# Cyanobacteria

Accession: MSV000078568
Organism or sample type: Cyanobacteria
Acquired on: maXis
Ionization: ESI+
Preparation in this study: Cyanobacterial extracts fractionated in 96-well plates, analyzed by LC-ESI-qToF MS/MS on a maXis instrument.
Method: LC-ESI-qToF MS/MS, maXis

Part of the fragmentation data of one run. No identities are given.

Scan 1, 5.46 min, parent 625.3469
117.0687 0.21 | 150.1022 0.23 | 155.0657 0.20 | 247.0165 0.22 | 258.2714 0.21 | 295.1585 0.22 | 301.1790 0.84 | 313.1696 0.31 | 351.0964 0.22 | 358.2102 0.20 | 366.1177 0.20 | 371.1741 0.27 | 373.2361 0.19 | 374.1594 0.20 | 388.1745 0.21 | 551.3614 1.00 | 551.9061 0.23 | 619.4101 0.20

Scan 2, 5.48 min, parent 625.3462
147.1182 0.17 | 199.1015 0.33 | 210.1526 0.19 | 245.0532 0.16 | 253.0988 0.21 | 281.1365 0.21 | 295.1581 0.67 | 298.1279 0.16 | 301.1746 0.46 | 313.1666 0.70 | 369.0878 0.21 | 373.2019 0.26 | 401.1990 0.17 | 430.2457 0.17 | 551.3587 1.00 | 562.3403 0.31 | 592.3266 0.20 | 611.3731 0.17

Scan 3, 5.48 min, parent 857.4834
279.1944 0.04 | 295.1577 0.05 | 301.1755 1.00 | 302.1790 0.22 | 313.1753 0.05 | 331.1768 0.08 | 335.1458 0.04 | 354.1128 0.04 | 551.3611 0.08 | 552.3824 0.05 | 573.3434 0.05 | 574.3381 0.06 | 576.3505 0.05 | 579.3597 0.13 | 580.3727 0.04 | 673.4009 0.04 | 829.4903 0.09 | 853.6375 0.04

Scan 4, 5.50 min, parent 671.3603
148.9902 0.03 | 171.0390 0.03 | 190.1230 0.03 | 199.1043 0.03 | 254.0956 0.03 | 279.1933 0.05 | 295.1868 0.03 | 301.1765 1.00 | 302.1810 0.20 | 326.2714 0.03 | 413.2840 0.04 | 414.2672 0.05 | 415.2079 0.19 | 417.2229 0.03 | 543.9499 0.03 | 551.3788 0.05 | 611.2060 0.03 | 669.4193 0.23

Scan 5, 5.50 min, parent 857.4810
149.0582 0.06 | 295.1621 0.07 | 299.1426 0.06 | 301.1769 1.00 | 302.1785 0.28 | 313.1751 0.06 | 315.2150 0.07 | 319.0215 0.06 | 465.2626 0.06 | 475.2308 0.06 | 501.2631 0.06 | 503.1229 0.06 | 551.3712 0.11 | 566.2551 0.06 | 573.3386 0.07 | 579.3555 0.14 | 580.3691 0.11 | 692.2899 0.08

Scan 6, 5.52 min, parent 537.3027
279.1954 1.00 | 280.1982 0.23 | 281.1995 0.03

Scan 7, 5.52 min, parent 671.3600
150.0757 0.04 | 263.1403 0.05 | 279.1545 0.04 | 288.1341 0.04 | 301.1756 1.00 | 302.1787 0.22 | 355.1661 0.04 | 393.2238 0.07 | 396.7228 0.05 | 397.1987 0.04 | 413.2639 0.05 | 415.2086 0.16 | 416.2115 0.08 | 417.2164 0.07 | 479.7320 0.05 | 539.2579 0.04 | 551.3622 0.04 | 669.4189 0.14

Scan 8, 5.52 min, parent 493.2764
87.9020 0.72 | 127.0406 0.82 | 159.0417 0.69 | 159.1170 0.59 | 163.1109 0.56 | 180.0113 0.59 | 196.0104 0.68 | 207.1742 0.65 | 235.1326 0.92 | 237.1484 0.63 | 262.0856 0.59 | 279.1966 0.83 | 280.1930 0.58 | 295.1526 0.87 | 348.7403 1.00 | 377.7992 0.58 | 421.2564 0.79 | 490.2379 0.76

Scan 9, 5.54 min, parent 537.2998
279.1945 1.00 | 280.1970 0.17 | 281.1977 0.03

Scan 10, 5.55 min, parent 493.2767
91.0705 0.76 | 98.1094 1.00 | 126.0667 0.86 | 171.0624 0.81 | 218.0796 0.69 | 221.2417 0.91 | 235.1357 0.72 | 241.1249 0.69 | 246.1325 0.71 | 249.1360 0.69 | 253.0783 0.67 | 282.1822 0.67 | 296.1246 0.67 | 356.6681 0.98 | 366.2106 0.95 | 373.6675 0.81 | 447.3551 0.83 | 490.3262 0.72

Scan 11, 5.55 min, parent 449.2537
145.0639 0.67 | 175.1473 0.56 | 193.1205 0.56 | 201.0807 0.74 | 226.1353 0.60 | 244.0045 0.65 | 263.1404 0.91 | 264.1324 0.68 | 295.1598 1.00 | 302.1831 0.56 | 319.1566 0.56 | 319.7187 0.68 | 325.1293 0.56 | 337.1675 0.65 | 365.1526 0.56 | 373.1830 0.63 | 374.1742 0.69 | 375.6669 0.69

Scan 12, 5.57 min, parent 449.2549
199.0961 0.43 | 205.0996 0.46 | 208.1090 0.43 | 233.1077 0.67 | 247.0136 0.43 | 249.1515 0.47 | 293.1420 0.48 | 295.1579 0.91 | 337.1709 1.00 | 345.2034 0.47 | 371.0825 0.41 | 373.1631 0.57 | 373.2326 0.41 | 393.3879 0.42 | 397.3452 0.43 | 398.0835 0.47 | 429.1399 0.43 | 446.3786 0.41

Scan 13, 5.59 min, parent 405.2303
131.0899 0.31 | 154.0637 0.31 | 199.0760 0.36 | 227.0637 0.32 | 235.0624 0.34 | 257.2458 0.31 | 269.1531 0.32 | 278.1429 1.00 | 279.1608 0.34 | 305.2175 0.33 | 317.1383 0.93 | 320.2059 0.33 | 324.9889 0.32 | 344.6524 0.31 | 371.1244 0.34 | 371.2212 0.43 | 390.2281 0.32 | 403.2161 0.58

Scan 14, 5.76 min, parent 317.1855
119.0843 0.44 | 131.0882 0.40 | 155.0632 0.42 | 158.0740 0.33 | 161.1314 0.34 | 173.1299 0.34 | 188.1546 0.41 | 217.1249 0.40 | 243.1745 0.34 | 253.1315 0.34 | 255.1812 0.36 | 273.1855 0.34 | 279.8626 0.40 | 282.1146 0.37 | 282.2584 0.37 | 285.1514 0.37 | 313.0379 0.38 | 315.2262 1.00

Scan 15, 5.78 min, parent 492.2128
128.1105 0.62 | 132.9973 0.52 | 147.0867 0.54 | 155.0708 0.46 | 159.9590 0.52 | 193.0235 0.58 | 201.0889 0.52 | 239.2358 0.61 | 313.2788 1.00 | 333.1736 0.48 | 361.2302 0.48 | 367.1346 0.48 | 390.7473 0.53 | 400.0872 0.46 | 405.1910 0.51 | 447.1743 0.65 | 464.2586 0.79 | 490.2709 0.62

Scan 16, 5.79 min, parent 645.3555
130.0438 0.06 | 207.1005 0.37 | 208.1104 0.06 | 213.0998 0.06 | 223.0672 0.07 | 246.1290 0.07 | 247.1311 0.22 | 267.0870 0.05 | 317.2080 0.32 | 318.2287 0.08 | 320.2238 0.06 | 333.1780 0.12 | 335.2189 1.00 | 336.2206 0.25 | 337.2140 0.06 | 351.1893 0.08 | 484.9461 0.06 | 518.2929 0.07

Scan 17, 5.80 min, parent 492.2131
101.0665 0.20 | 119.0865 0.20 | 152.9983 0.21 | 165.0814 0.19 | 182.7989 0.24 | 239.2377 0.43 | 313.2717 0.64 | 314.2753 0.28 | 315.1227 0.22 | 322.2105 0.22 | 331.2858 1.00 | 370.3924 0.21 | 385.4384 0.20 | 408.1730 0.21 | 447.1759 0.32 | 473.3655 0.24 | 481.7474 0.21 | 485.9107 0.22

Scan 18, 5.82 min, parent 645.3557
137.0280 0.04 | 175.1135 0.04 | 192.1148 0.05 | 195.0955 0.06 | 207.0995 0.33 | 207.1940 0.04 | 208.0998 0.09 | 212.0696 0.06 | 241.0719 0.06 | 247.1335 0.14 | 316.1835 0.04 | 317.2054 0.17 | 318.2110 0.07 | 333.1762 0.08 | 335.2195 1.00 | 336.2211 0.19 | 456.1360 0.04 | 486.4724 0.04

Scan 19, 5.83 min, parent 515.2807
158.9370 0.68 | 203.0551 0.55 | 207.0278 0.69 | 211.0651 0.53 | 226.9647 0.59 | 241.0719 1.00 | 258.0476 0.64 | 277.1194 0.60 | 278.2088 0.51 | 314.0919 0.55 | 345.2289 0.51 | 356.1753 0.53 | 357.2052 0.59 | 384.1617 0.54 | 423.7104 0.73 | 445.2604 0.69 | 475.6685 0.54 | 513.2867 0.77

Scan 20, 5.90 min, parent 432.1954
123.0457 0.77 | 123.0855 0.85 | 135.0849 0.71 | 201.1340 0.70 | 208.9481 0.76 | 243.1344 0.64 | 244.9283 0.68 | 321.2467 1.00 | 335.2169 0.65 | 353.7006 0.80 | 357.2203 0.80 | 363.2491 0.79 | 365.8712 0.64 | 366.1491 0.71 | 371.2229 0.71 | 376.2529 0.68 | 426.1885 0.65 | 430.3195 0.77

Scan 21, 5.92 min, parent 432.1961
98.9844 0.94 | 179.0749 0.83 | 181.0807 0.98 | 193.0897 0.81 | 199.0815 0.96 | 226.9077 0.94 | 226.9565 0.91 | 245.1182 0.89 | 247.1259 0.81 | 263.0591 0.83 | 273.1545 1.00 | 275.0294 0.81 | 342.6746 0.91 | 353.1242 0.89 | 361.2276 0.87 | 389.6776 0.93 | 414.3602 0.96 | 426.6650 0.85

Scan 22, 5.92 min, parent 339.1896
109.1014 0.20 | 133.0684 0.36 | 147.0793 0.19 | 155.0285 0.22 | 165.0568 0.57 | 165.0916 0.21 | 175.0811 0.21 | 179.0663 0.41 | 221.1517 1.00 | 251.0996 0.19 | 263.1236 0.24 | 289.1762 0.43 | 291.1960 0.34 | 297.1420 0.20 | 307.1911 0.24 | 321.2054 0.38 | 322.2076 0.24 | 337.1060 0.31

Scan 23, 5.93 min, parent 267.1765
95.0503 0.07 | 109.0669 0.04 | 117.0687 0.04 | 124.0500 0.04 | 129.0551 0.07 | 137.0592 0.07 | 138.0619 0.04 | 179.1444 1.00 | 180.1474 0.10 | 181.1517 0.07 | 185.1348 0.04 | 193.1256 0.04 | 193.1586 0.07 | 195.1222 0.05 | 203.1401 0.04 | 221.1525 0.07 | 222.1630 0.05 | 265.1770 0.05

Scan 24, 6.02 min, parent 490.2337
92.0548 0.46 | 149.1429 0.36 | 163.1232 0.45 | 194.1613 0.38 | 205.0592 0.55 | 313.2737 0.69 | 324.2353 0.44 | 327.1158 0.36 | 331.2823 1.00 | 350.2388 0.37 | 365.1462 0.71 | 383.1671 0.41 | 387.1786 0.45 | 405.4507 0.42 | 434.9595 0.40 | 444.0385 0.46 | 452.8555 0.39 | 474.2365 0.37

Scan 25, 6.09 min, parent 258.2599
136.1209 0.14 | 137.1399 0.22 | 147.1181 0.21 | 165.1864 0.22 | 166.8198 0.15 | 173.8457 0.20 | 188.9774 0.16 | 189.1663 0.17 | 190.0981 0.15 | 193.0208 0.15 | 213.2132 0.19 | 215.1122 0.15 | 217.1545 0.17 | 222.9559 0.21 | 232.9405 0.16 | 240.2646 0.18 | 256.2651 0.24 | 256.3006 1.00

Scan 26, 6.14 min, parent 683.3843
139.1093 0.59 | 155.0335 0.57 | 339.1945 0.64 | 341.1952 0.71 | 361.2367 0.57 | 371.1741 0.95 | 377.0639 0.65 | 439.3585 0.65 | 465.8960 0.60 | 471.5493 0.68 | 485.8184 0.57 | 491.2071 0.56 | 516.1742 0.57 | 523.7258 0.65 | 531.3047 0.60 | 590.0272 0.60 | 642.9600 0.57 | 680.2761 1.00

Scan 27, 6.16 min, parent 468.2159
149.0587 0.07 | 150.0883 0.09 | 166.0840 0.10 | 177.0544 0.34 | 178.0987 0.07 | 183.0301 0.09 | 185.0384 0.12 | 213.0310 0.47 | 214.0363 0.08 | 215.0281 0.10 | 230.0581 0.31 | 232.0544 0.19 | 326.1215 0.08 | 436.2231 1.00 | 437.2285 0.42 | 438.2250 0.43 | 439.2308 0.13 | 466.2290 0.18

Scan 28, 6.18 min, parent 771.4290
170.1626 0.64 | 274.1356 0.76 | 287.1491 0.71 | 358.2440 0.86 | 361.2753 0.83 | 365.1404 0.81 | 378.2318 0.73 | 394.2839 0.68 | 406.1246 0.66 | 430.9181 0.66 | 506.2787 0.69 | 562.3819 0.86 | 567.2301 0.80 | 567.4719 1.00 | 633.3769 0.90 | 725.2918 0.81 | 733.5266 0.73 | 767.2667 0.76

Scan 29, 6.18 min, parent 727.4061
116.8685 0.72 | 143.1523 0.88 | 148.1191 0.81 | 169.0817 1.00 | 171.0594 0.81 | 230.9337 0.77 | 264.0704 0.74 | 332.1787 0.88 | 340.1738 0.88 | 402.2274 0.82 | 436.2517 0.72 | 480.8084 0.86 | 492.2927 0.79 | 494.5296 0.77 | 527.3164 0.89 | 557.3101 0.74 | 601.3938 0.84 | 641.3431 0.77

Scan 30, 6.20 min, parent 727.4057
107.0839 0.93 | 195.0331 0.91 | 297.1213 0.77 | 390.9081 0.75 | 419.1951 0.80 | 436.2141 0.75 | 441.8940 1.00 | 479.5304 0.77 | 501.9840 0.91 | 585.7609 0.93 | 588.2635 0.79 | 608.5897 0.86 | 644.9494 0.96 | 668.4710 0.87 | 689.3588 0.89 | 712.2348 0.98 | 722.5016 0.86 | 723.5184 0.79

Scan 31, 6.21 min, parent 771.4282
145.1033 0.92 | 158.9660 0.88 | 175.0363 1.00 | 198.9944 0.87 | 225.0048 0.92 | 295.1177 0.92 | 328.1895 0.85 | 372.1215 0.90 | 460.4901 0.85 | 473.5521 0.88 | 619.7663 0.85 | 635.2263 0.87 | 649.3542 0.87 | 658.0302 0.85 | 685.3773 0.90 | 718.6336 0.87 | 723.7165 0.88 | 767.5131 0.92

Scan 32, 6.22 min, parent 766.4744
133.0888 1.00 | 143.0189 0.44 | 183.9252 0.50 | 187.1077 0.39 | 191.1062 0.39 | 267.1257 0.38 | 316.1973 0.40 | 371.1645 0.39 | 407.1920 0.39 | 492.8888 0.37 | 567.7419 0.48 | 591.2166 0.40 | 643.2573 0.41 | 669.0887 0.36 | 676.2068 0.36 | 700.9188 0.39 | 749.4921 0.54 | 749.5493 0.46

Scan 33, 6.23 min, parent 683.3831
109.0681 0.97 | 232.0903 0.75 | 313.2455 0.71 | 381.6649 0.71 | 448.3309 0.74 | 459.7855 0.75 | 481.3974 0.75 | 492.1510 0.75 | 509.2022 0.78 | 514.6871 0.72 | 540.5790 1.00 | 596.1823 0.74 | 605.0448 0.88 | 640.3931 0.72 | 640.8868 0.89 | 666.4141 0.77 | 667.9769 0.80 | 679.4797 0.72

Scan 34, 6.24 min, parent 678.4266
138.1016 0.65 | 169.0841 0.70 | 188.1490 0.84 | 197.0813 0.67 | 200.0992 0.71 | 236.1291 0.70 | 247.2070 0.87 | 250.9732 0.97 | 269.1472 0.92 | 307.1568 0.71 | 310.1919 0.89 | 365.1390 0.76 | 368.2614 0.67 | 383.2100 0.86 | 481.3144 0.78 | 505.2085 0.71 | 518.3237 0.70 | 661.4681 1.00

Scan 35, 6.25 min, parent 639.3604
121.1061 0.66 | 164.9534 0.68 | 188.1081 0.72 | 201.1084 0.65 | 237.0466 0.83 | 299.1935 0.68 | 302.1338 0.66 | 331.0730 1.00 | 333.1586 0.86 | 361.1922 0.71 | 381.2009 0.88 | 392.1998 0.85 | 483.2726 0.69 | 498.2274 0.75 | 534.1570 0.66 | 553.1874 0.72 | 590.6021 0.72 | 608.2606 0.69

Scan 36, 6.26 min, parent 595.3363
142.0755 0.95 | 199.0926 0.79 | 201.1055 0.86 | 243.1217 0.95 | 275.1150 0.90 | 285.0269 0.77 | 296.1306 0.73 | 333.1840 0.68 | 334.2165 0.95 | 347.1319 0.94 | 349.0443 0.74 | 375.1973 0.82 | 381.2062 0.69 | 460.1697 1.00 | 479.1817 0.79 | 543.9996 0.74 | 585.0866 0.82 | 590.8875 0.84

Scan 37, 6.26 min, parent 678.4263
170.0950 0.57 | 199.1122 0.60 | 239.0980 0.65 | 251.1361 1.00 | 278.1438 0.74 | 287.0229 0.62 | 337.1081 0.58 | 338.2455 0.62 | 378.2161 0.57 | 379.0023 0.71 | 381.7349 0.82 | 510.3482 0.64 | 535.2200 0.90 | 547.2585 0.83 | 593.4059 0.61 | 597.3298 0.74 | 619.0628 0.58 | 661.4520 0.84

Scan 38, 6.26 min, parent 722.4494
147.1251 0.66 | 147.9398 0.60 | 165.0863 0.72 | 175.0336 0.97 | 251.1341 0.62 | 292.2367 0.69 | 315.1972 0.63 | 351.1781 0.66 | 365.2048 0.69 | 371.1661 0.82 | 377.2317 0.76 | 383.2179 1.00 | 388.1231 0.76 | 438.1699 0.79 | 446.2137 0.66 | 472.7468 0.74 | 478.6546 0.66 | 579.9564 0.78

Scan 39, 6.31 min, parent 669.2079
130.0799 0.19 | 167.0689 0.19 | 202.0549 0.18 | 333.2056 0.20 | 537.2479 0.25 | 539.2431 0.25 | 553.2434 0.48 | 554.2544 0.56 | 555.2551 0.24 | 563.2311 0.19 | 565.2445 0.19 | 566.2433 0.27 | 567.2252 0.96 | 568.2195 0.22 | 582.2458 1.00 | 583.2460 0.41 | 584.2367 0.27 | 592.2501 0.23

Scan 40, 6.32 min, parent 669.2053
489.1794 0.17 | 533.2222 0.27 | 537.2504 0.25 | 538.1799 0.17 | 539.2267 0.28 | 551.2203 0.16 | 553.2370 1.00 | 554.2452 0.56 | 555.2586 0.17 | 567.2184 0.73 | 567.2864 0.16 | 568.2269 0.19 | 581.2308 0.19 | 582.2473 0.93 | 583.2487 0.54 | 584.2510 0.19 | 609.2265 0.22 | 667.2371 0.18

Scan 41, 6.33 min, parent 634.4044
105.0729 0.52 | 155.1101 0.54 | 171.0619 0.51 | 219.1088 0.58 | 236.0242 0.57 | 247.2097 1.00 | 267.1938 0.56 | 291.2273 0.51 | 307.1881 0.64 | 413.2787 0.62 | 428.3970 0.57 | 431.9098 0.67 | 435.2625 0.55 | 445.3395 0.60 | 507.1831 0.52 | 537.2200 0.56 | 592.2087 0.58 | 617.4208 0.62

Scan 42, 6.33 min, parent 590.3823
133.0878 0.54 | 165.0914 0.63 | 219.1294 0.53 | 243.1216 0.69 | 247.1037 0.53 | 247.2069 0.54 | 275.1182 0.49 | 291.2289 0.90 | 315.1893 0.56 | 375.1721 0.55 | 456.8539 0.49 | 468.3430 0.51 | 485.3616 0.53 | 519.3708 0.60 | 573.4013 0.66 | 574.3848 0.72 | 574.4216 1.00 | 575.4022 0.55

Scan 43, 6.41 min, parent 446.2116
152.1108 0.71 | 157.0074 0.86 | 169.0574 0.85 | 205.1136 0.97 | 207.0884 0.86 | 248.1376 0.93 | 255.9736 0.98 | 297.1730 0.80 | 345.2881 0.88 | 357.0585 0.86 | 368.0595 0.78 | 377.1760 0.78 | 379.1770 0.71 | 381.1250 1.00 | 395.1342 0.73 | 406.1729 0.85 | 429.2865 0.92 | 443.7833 0.71

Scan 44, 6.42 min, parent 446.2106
165.0507 0.76 | 188.0933 0.53 | 189.1698 0.51 | 195.1000 0.53 | 197.0620 0.84 | 217.0107 0.60 | 218.9501 0.54 | 276.1065 0.64 | 287.1567 0.55 | 317.1468 0.81 | 325.1538 0.53 | 337.2275 1.00 | 353.2029 0.53 | 359.1941 0.70 | 394.2477 0.54 | 395.2529 0.58 | 415.2238 0.52 | 443.3474 0.53

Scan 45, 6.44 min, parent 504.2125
164.1106 0.55 | 291.2263 0.42 | 444.2305 1.00

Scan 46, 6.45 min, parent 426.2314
128.9973 0.10 | 133.0670 0.12 | 139.1281 0.08 | 168.0565 0.38 | 169.0421 0.62 | 169.0667 0.17 | 170.0515 0.20 | 171.0405 0.53 | 186.0689 0.35 | 188.0650 0.09 | 215.0011 0.08 | 238.1083 0.09 | 341.1982 0.12 | 392.2357 1.00 | 393.2390 0.35 | 394.2332 0.42 | 395.2417 0.13 | 424.2632 0.29

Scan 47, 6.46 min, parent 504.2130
421.2216 0.37 | 444.2281 1.00 | 446.2313 0.54 | 485.3438 0.50

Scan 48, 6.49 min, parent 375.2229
103.0570 0.84 | 109.1015 0.70 | 136.9674 0.77 | 195.1039 0.98 | 231.0910 0.70 | 249.1096 0.68 | 258.1786 0.82 | 269.1138 0.81 | 280.1825 0.67 | 291.2093 0.68 | 301.1282 0.79 | 312.1302 0.68 | 318.7295 0.72 | 322.2176 0.96 | 335.2255 0.68 | 345.2437 0.70 | 372.3531 1.00 | 373.2014 0.79

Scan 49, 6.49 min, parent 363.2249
91.0609 0.60 | 159.0590 0.78 | 161.1340 0.70 | 175.0838 0.59 | 176.8897 0.60 | 193.0870 0.93 | 215.1354 0.58 | 234.1508 0.71 | 235.1325 0.74 | 275.1549 0.66 | 283.3027 0.58 | 286.3108 1.00 | 291.1957 0.59 | 296.2508 0.58 | 299.2007 0.58 | 321.2155 0.60 | 334.9632 0.66 | 344.2924 0.58

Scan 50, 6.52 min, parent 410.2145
101.0325 0.05 | 154.0414 0.08 | 155.0267 0.27 | 156.0282 0.12 | 157.0237 0.07 | 172.0538 0.29 | 173.0528 0.10 | 174.0481 0.08 | 262.1143 0.05 | 274.0501 0.06 | 340.2328 0.06 | 378.2207 1.00 | 378.2747 0.06 | 379.2218 0.17 | 380.2173 0.35 | 381.2208 0.13 | 397.3093 0.05 | 407.2448 0.05

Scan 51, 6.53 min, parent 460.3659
123.0899 0.85 | 127.0405 0.84 | 134.0907 0.78 | 148.0054 0.93 | 188.0620 0.80 | 191.0927 0.84 | 217.0636 0.73 | 218.0910 0.80 | 259.9470 0.87 | 269.0780 0.78 | 270.9782 0.75 | 309.0087 0.75 | 315.1772 0.80 | 323.2152 0.80 | 329.6807 0.96 | 332.2261 0.82 | 352.8739 1.00 | 442.3349 0.76

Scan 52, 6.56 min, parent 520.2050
96.0541 0.78 | 149.0585 0.68 | 220.1799 0.74 | 220.9337 0.69 | 233.1319 0.87 | 249.1137 0.79 | 265.9563 0.75 | 278.2040 0.72 | 359.1339 0.66 | 362.9648 0.78 | 375.7281 0.66 | 429.0036 0.71 | 439.4839 1.00 | 442.1164 0.69 | 468.3353 0.71 | 484.2626 0.66 | 508.7047 0.75 | 509.4591 0.69

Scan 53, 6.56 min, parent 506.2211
171.0804 0.07 | 231.0653 0.05 | 256.2636 0.05 | 266.0732 0.05 | 270.1336 0.05 | 304.9151 0.05 | 345.0590 0.05 | 376.0909 0.05 | 379.1656 0.07 | 391.1330 0.05 | 434.2259 0.05 | 436.2396 0.05 | 444.2281 0.10 | 445.2303 0.06 | 504.1676 0.07 | 504.1983 0.05 | 504.2487 1.00 | 504.3882 0.06

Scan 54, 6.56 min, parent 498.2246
146.0635 0.12 | 147.0437 0.25 | 155.0239 0.09 | 164.0713 0.23 | 165.0125 0.09 | 172.0512 0.12 | 182.0354 0.09 | 183.0222 0.28 | 184.0344 0.09 | 189.1643 0.10 | 200.0480 0.10 | 203.0337 0.08 | 406.2160 0.13 | 466.2324 1.00 | 467.2381 0.38 | 468.2318 0.44 | 495.2756 0.09 | 496.2592 0.09

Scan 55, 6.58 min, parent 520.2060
434.2299 0.83 | 517.3659 1.00 | 518.2291 0.88

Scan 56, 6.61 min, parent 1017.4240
520.2436 1.00 | 521.2479 0.37 | 522.2403 0.38 | 523.2411 0.11 | 524.2482 0.04

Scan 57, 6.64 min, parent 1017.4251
520.2434 1.00 | 521.2457 0.34 | 522.2411 0.35 | 523.2422 0.03

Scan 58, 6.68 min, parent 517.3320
161.0908 0.47 | 270.3097 0.54 | 273.1509 0.46 | 289.8994 0.50 | 325.2179 0.58 | 333.2426 0.58 | 333.9690 0.50 | 340.1404 0.58 | 363.1942 0.87 | 372.6667 0.47 | 375.8740 0.50 | 386.1766 0.48 | 411.8557 0.57 | 432.2366 0.74 | 459.2051 0.60 | 460.2268 0.56 | 471.2245 0.47 | 484.2679 1.00

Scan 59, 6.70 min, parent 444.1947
149.1039 0.58 | 158.0788 0.52 | 205.0990 0.67 | 220.9302 0.56 | 231.2147 0.56 | 237.0832 0.56 | 271.1545 0.75 | 292.1163 0.52 | 293.1513 0.54 | 316.1793 1.00 | 323.1358 0.70 | 323.1931 0.57 | 331.2249 0.53 | 358.0099 0.53 | 366.1141 0.55 | 382.1974 0.56 | 408.2368 0.65 | 442.2589 0.67

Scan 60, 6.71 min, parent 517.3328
121.0731 0.83 | 133.1003 0.94 | 167.9988 0.89 | 196.0125 0.74 | 199.1317 0.77 | 199.1514 0.76 | 235.1138 0.83 | 275.0916 0.81 | 289.1001 1.00 | 304.0253 0.94 | 332.2181 0.83 | 378.8237 0.96 | 385.2657 0.85 | 438.1071 0.83 | 441.3164 0.77 | 448.7985 0.87 | 450.3007 0.77 | 466.2647 0.92

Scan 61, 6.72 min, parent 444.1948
160.1197 0.32 | 183.1323 0.30 | 208.0826 0.31 | 241.0869 0.33 | 275.1412 0.35 | 327.1949 0.31 | 333.0203 0.33 | 361.2307 0.45 | 400.6916 0.38 | 404.2612 0.31 | 407.2385 0.38 | 408.2430 1.00 | 409.2626 0.31 | 410.2355 0.46 | 413.0642 0.42 | 415.6732 0.36 | 441.2535 0.32 | 442.2661 0.35

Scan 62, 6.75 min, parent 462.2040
146.0715 0.63 | 162.9707 0.58 | 183.1352 0.59 | 188.1518 0.61 | 192.9320 0.59 | 223.1309 0.61 | 261.2286 0.68 | 279.1904 0.66 | 287.2085 0.83 | 327.1628 0.59 | 390.9553 0.92 | 416.1932 0.59 | 417.2292 0.63 | 418.0223 0.58 | 433.1891 0.66 | 434.9140 0.63 | 460.1985 1.00 | 460.2424 0.99

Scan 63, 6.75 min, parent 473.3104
162.0371 0.72 | 170.9240 0.94 | 216.9783 0.78 | 229.0773 0.68 | 234.8626 0.75 | 275.1877 0.62 | 303.1518 0.68 | 305.0398 0.71 | 335.0941 0.62 | 354.1832 0.72 | 386.0048 0.80 | 408.8524 0.66 | 426.2023 0.63 | 430.7403 0.80 | 436.2183 1.00 | 451.0702 0.65 | 455.2858 0.85 | 460.2082 0.75

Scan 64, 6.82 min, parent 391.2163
133.1004 0.78 | 140.0332 1.00 | 147.1203 0.81 | 158.9359 0.79 | 166.0262 0.78 | 207.1651 0.81 | 229.1044 0.78 | 237.0896 1.00 | 240.1733 0.93 | 245.9758 0.90 | 272.1718 0.88 | 272.7401 0.78 | 279.1923 0.90 | 282.1413 0.81 | 316.1691 0.78 | 339.1906 0.81 | 361.1995 0.88 | 361.2524 0.81

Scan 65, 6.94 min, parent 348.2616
109.0288 0.07 | 173.1353 0.11 | 220.1448 0.11 | 221.1173 0.11 | 233.1531 0.09 | 247.1334 0.07 | 247.9434 0.08 | 260.1355 0.08 | 260.7820 0.07 | 261.1476 1.00 | 262.1519 0.10 | 270.3149 0.12 | 273.1515 0.11 | 287.1347 0.08 | 288.9249 0.07 | 289.2159 0.11 | 301.1770 0.12 | 329.2077 0.11

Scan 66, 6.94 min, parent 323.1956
95.0841 0.05 | 114.0950 0.06 | 147.1157 0.05 | 149.0978 0.09 | 156.1421 0.05 | 163.1489 0.05 | 184.1726 0.08 | 193.1286 0.06 | 204.8943 0.06 | 221.0017 0.06 | 221.1147 0.44 | 251.8162 0.05 | 266.2582 0.05 | 294.2777 1.00 | 295.2207 0.05 | 300.0276 0.05 | 321.2066 0.06 | 321.2455 0.06

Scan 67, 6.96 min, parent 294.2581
93.0716 0.58 | 99.0813 0.61 | 124.0875 0.62 | 125.1362 0.68 | 140.0143 0.61 | 145.1018 0.58 | 149.1283 0.58 | 160.1297 0.76 | 184.1735 0.61 | 189.1626 1.00 | 196.0906 0.54 | 209.0398 0.63 | 212.2000 0.64 | 231.1785 0.54 | 233.2278 0.54 | 246.9848 0.54 | 249.2043 0.59 | 292.1606 0.62

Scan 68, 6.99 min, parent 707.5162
348.2869 0.37 | 349.2898 0.07 | 350.2868 0.02 | 382.2717 1.00 | 383.2741 0.31 | 384.2778 0.04

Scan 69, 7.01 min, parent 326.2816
294.2806 1.00 | 295.2840 0.16

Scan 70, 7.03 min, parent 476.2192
129.0719 0.16 | 163.0817 0.34 | 166.0904 0.15 | 185.0580 0.14 | 191.0733 0.17 | 203.0720 0.18 | 208.1317 0.15 | 241.1521 0.17 | 264.0348 0.14 | 268.9570 0.14 | 278.2035 0.21 | 326.2527 0.14 | 355.1072 0.26 | 356.1125 0.20 | 408.2450 0.15 | 444.1884 1.00 | 445.1839 0.28 | 458.2252 0.14

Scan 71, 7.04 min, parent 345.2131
107.0489 0.73 | 124.0544 0.78 | 172.9676 0.61 | 175.1101 0.70 | 223.1667 0.59 | 231.1787 0.84 | 232.0996 0.56 | 239.1628 0.73 | 247.1665 0.64 | 261.1399 0.72 | 281.1160 0.59 | 303.1865 0.75 | 308.2463 0.64 | 309.9573 0.77 | 313.0238 0.75 | 329.2975 1.00 | 335.0905 0.69 | 343.1278 0.70

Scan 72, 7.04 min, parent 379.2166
115.0554 0.33 | 147.0793 0.26 | 157.1370 0.26 | 170.1184 0.27 | 189.0867 0.29 | 218.9352 0.27 | 223.1310 0.28 | 238.7751 0.30 | 259.1676 0.33 | 263.1397 0.30 | 282.3019 0.32 | 301.1799 0.28 | 313.1013 0.34 | 331.1167 0.34 | 339.2421 0.34 | 377.1720 0.43 | 377.2021 0.39 | 377.2297 1.00

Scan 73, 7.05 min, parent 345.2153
109.1180 0.71 | 132.9282 0.64 | 155.0755 0.83 | 159.1190 0.65 | 187.1484 0.82 | 199.0420 0.74 | 201.1338 0.65 | 202.1653 0.76 | 218.1289 0.65 | 219.0912 0.77 | 252.1286 0.70 | 260.1841 0.68 | 303.2348 0.67 | 306.2506 0.74 | 314.9704 0.88 | 329.2106 0.74 | 343.1829 0.65 | 343.2177 1.00

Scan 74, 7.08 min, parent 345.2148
135.1125 0.52 | 159.1165 0.48 | 163.0799 0.63 | 175.0494 0.68 | 187.8379 0.46 | 217.1277 0.47 | 221.1227 0.51 | 243.0037 0.62 | 246.1224 0.54 | 259.1258 0.59 | 275.1215 1.00 | 276.1260 0.54 | 281.1024 0.45 | 281.1525 0.69 | 284.9630 0.65 | 287.1106 0.53 | 304.1331 0.48 | 343.1930 0.52
